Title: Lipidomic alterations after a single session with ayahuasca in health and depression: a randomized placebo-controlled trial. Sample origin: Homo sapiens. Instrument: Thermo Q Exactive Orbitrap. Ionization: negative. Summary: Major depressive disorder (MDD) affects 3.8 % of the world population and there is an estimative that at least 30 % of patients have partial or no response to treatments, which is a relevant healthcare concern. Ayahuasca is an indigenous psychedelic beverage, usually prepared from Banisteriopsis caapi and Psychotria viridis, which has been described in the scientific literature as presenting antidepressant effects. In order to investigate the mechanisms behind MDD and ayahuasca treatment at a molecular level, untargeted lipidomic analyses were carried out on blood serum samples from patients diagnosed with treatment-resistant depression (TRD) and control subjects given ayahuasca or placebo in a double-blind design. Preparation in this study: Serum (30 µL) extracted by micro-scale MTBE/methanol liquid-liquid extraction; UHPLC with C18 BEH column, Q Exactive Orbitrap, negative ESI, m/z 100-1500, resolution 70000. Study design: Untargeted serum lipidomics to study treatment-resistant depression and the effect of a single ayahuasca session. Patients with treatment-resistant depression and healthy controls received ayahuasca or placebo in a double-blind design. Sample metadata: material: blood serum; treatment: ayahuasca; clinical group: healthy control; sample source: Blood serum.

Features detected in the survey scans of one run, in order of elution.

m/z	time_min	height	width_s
513.3026	5.43	3.4e5	7
377.0579	5.43	3.3e5	12
591.2797	5.43	3.1e5	6
326.1877	5.43	3.1e5	7
141.0112	5.43	2.8e5	20
463.0124	5.43	2.7e5	37
615.3236	5.43	2.4e5	5
392.2654	5.43	2.3e5	7
400.9983	5.43	2.0e5	15
381.3375	5.43	1.7e5	8
337.2361	5.43	1.5e5	46
531.2836	5.43	1.5e5	7
217.0177	5.43	1.5e5	10
445.2574	5.43	1.5e5	10
547.3111	5.43	1.2e5	17
453.2887	5.43	1.1e5	18
225.1135	5.43	9.5e4	15
508.3563	5.43	8.0e4	5
333.2288	5.44	2.3e5	4
389.0904	5.44	2.1e5	5
372.2756	5.44	1.8e5	5
318.0366	5.44	1.6e5	5
157.0505	5.44	1.4e5	14
585.5099	5.44	1.4e5	4
125.9002	5.44	1.3e5	8
185.0278	5.44	1.3e5	9
510.3288	5.44	1.2e5	7
313.1653	5.44	1.2e5	11
319.0337	5.44	1.1e5	9
369.3009	5.44	1.0e5	30
345.1554	5.44	1.0e5	9
299.1499	5.44	9.8e4	14
169.0171	5.44	9.4e4	18
415.2339	5.44	8.8e4	12
413.2204	5.44	8.8e4	20
294.1792	5.44	8.8e4	8
136.8630	5.44	8.6e4	23
842.5913	5.44	8.2e4	10
215.1652	5.44	8.0e4	58
183.0331	5.44	7.5e4	11
390.3144	5.45	3.7e5	5
618.2988	5.45	3.5e5	7
491.2443	5.45	3.1e5	9
312.1721	5.45	2.4e5	7
389.0783	5.45	1.8e5	5
393.2496	5.45	1.2e5	4
373.1868	5.45	1.2e5	20
430.9908	5.45	1.2e5	4
171.0200	5.45	1.2e5	25
127.0765	5.45	1.2e5	7
401.2180	5.45	1.0e5	29
283.1918	5.45	9.6e4	12
435.8611	5.45	9.3e4	27
347.1713	5.45	9.2e4	9
259.1552	5.45	8.4e4	18
327.1450	5.45	8.3e4	9
197.1184	5.45	8.3e4	14
418.9678	5.45	7.7e4	7
158.9754	5.47	4.9e5	10
389.4913	5.47	2.1e5	6
496.3132	5.47	1.9e5	11
265.1479	5.47	1.6e5	7
269.0132	5.47	1.5e5	7
423.3844	5.47	1.3e5	9
234.9759	5.47	1.2e5	24
194.9280	5.47	1.1e5	24
246.9942	5.47	1.1e5	18
217.1081	5.47	1.0e5	26
431.2286	5.47	9.9e4	7
243.1601	5.47	9.7e4	38
483.2629	5.47	9.6e4	55
297.2801	5.47	8.8e4	23
289.1294	5.47	7.6e4	5
287.0448	5.47	7.5e4	15
250.9815	5.48	4.0e5	56
280.9741	5.48	3.0e5	12
354.0138	5.48	2.2e5	7
369.2492	5.48	1.3e5	5
163.0400	5.48	1.1e5	32
329.1606	5.48	1.0e5	65
229.0448	5.48	9.8e4	10
378.9851	5.48	9.1e4	41
255.1237	5.48	8.9e4	9
186.1136	5.48	8.6e4	43
285.2073	5.49	9.7e4	24
274.9622	5.49	7.9e4	31
251.1482	5.49	7.5e4	20
241.1809	5.51	1.2e5	9
123.0564	5.51	8.1e4	10
188.9718	5.51	8.1e4	36
343.1762	5.51	7.7e4	48
141.0091	5.53	9.9e4	10
391.3157	5.54	9.4e4	16
572.8048	5.54	9.3e4	5
217.0130	5.55	2.9e5	29
467.2862	5.55	2.2e5	68
141.0124	5.55	1.7e5	6
818.5855	5.55	7.7e4	10
216.9167	5.56	1.4e5	31
175.0975	5.56	8.3e4	17
141.0217	5.59	2.5e5	156
564.3304	5.59	8.0e4	8
197.9631	5.60	1.4e5	17
660.3492	5.60	1.4e5	9
209.9690	5.61	4.4e5	115
188.8976	5.62	1.9e5	115
465.2798	5.64	9.9e4	14
597.2176	5.64	8.5e4	16
217.0906	5.66	1.1e5	9
614.9843	5.66	1.0e5	131
407.2651	5.67	9.2e4	10
301.1293	5.68	8.5e4	4
209.0043	5.68	8.2e4	13
141.0111	5.70	2.7e5	23
364.9281	5.70	1.1e5	10
257.2397	5.71	1.5e5	20
146.9599	5.71	1.3e5	15
117.0558	5.71	1.1e5	80
415.3066	5.72	1.6e5	7
113.0608	5.73	9.5e4	12
176.9810	5.73	9.1e4	31
373.8975	5.75	1.9e5	89
214.1894	5.75	7.9e4	11
361.1870	5.75	7.7e4	9
221.9994	5.76	9.1e4	32
300.0809	5.78	1.1e5	17
275.0264	5.78	7.9e4	14
173.0454	5.78	7.6e4	42
178.9632	5.79	1.0e5	39
336.8938	5.79	9.4e4	112
142.0121	5.79	8.6e4	75
599.2419	5.79	7.6e4	7
523.2565	5.81	2.5e5	4
421.2994	5.81	2.0e5	7
457.2292	5.81	1.3e5	7
425.2760	5.81	1.2e5	8
330.9560	5.81	1.1e5	60
229.1078	5.81	8.8e4	19
346.8785	5.82	3.3e5	146
217.0139	5.82	3.1e5	68
689.5579	5.82	2.9e5	7
447.2711	5.82	1.5e5	6
216.9889	5.82	1.3e5	11
433.9552	5.82	1.1e5	29
140.9720	5.82	1.1e5	13
356.9770	5.82	1.0e5	23
368.2415	5.82	7.6e4	4
351.2516	5.82	7.5e4	8
216.9193	5.83	1.3e5	8
341.2229	5.83	9.7e4	7
431.2285	5.83	8.9e4	40
139.0070	5.83	8.7e4	17
490.8729	5.83	8.5e4	20
389.1818	5.83	7.5e4	18
295.9202	5.84	1.4e5	25
149.0607	5.84	9.9e4	53
372.8656	5.84	8.9e4	47
345.1554	5.84	8.7e4	28
125.8999	5.84	8.5e4	20
146.9602	5.86	1.3e5	10
141.0245	5.86	1.1e5	20
375.2935	5.86	9.9e4	95
290.9056	5.86	7.6e4	6
230.0281	5.87	8.0e4	40
183.0329	5.87	7.5e4	18
227.0925	5.88	8.6e4	9
171.0663	5.88	8.5e4	84
364.9281	5.89	9.2e4	12
391.3158	5.89	8.4e4	48
216.9157	5.90	1.1e5	8
217.0174	5.93	1.2e5	18
469.3112	5.93	8.4e4	14
206.9804	5.93	7.7e4	50
790.4280	5.95	1.1e5	9
251.1482	5.95	8.0e4	4
483.2631	5.96	1.1e5	45
532.9814	5.96	9.9e4	40
766.3835	5.96	8.2e4	9
366.8859	5.98	2.2e5	104
415.3064	5.98	2.0e5	7
300.2625	5.99	7.7e4	12
793.4025	6.00	1.0e5	9
229.1443	6.00	8.6e4	154
365.8886	6.03	1.2e5	38
253.1444	6.03	8.1e4	21
216.9889	6.04	1.4e5	12
469.8851	6.04	1.3e5	69
255.1238	6.04	9.8e4	10
274.9621	6.05	9.2e4	93
217.1080	6.05	8.6e4	48
428.9149	6.05	8.0e4	17
157.0356	6.07	8.0e4	16
309.2799	6.09	2.0e5	6
301.0107	6.09	1.1e5	37
111.0200	6.09	8.5e4	46
142.9098	6.09	8.2e4	7
234.9285	6.09	7.5e4	63
299.1498	6.10	1.0e5	32
387.2023	6.10	9.2e4	22
194.9280	6.10	9.0e4	85
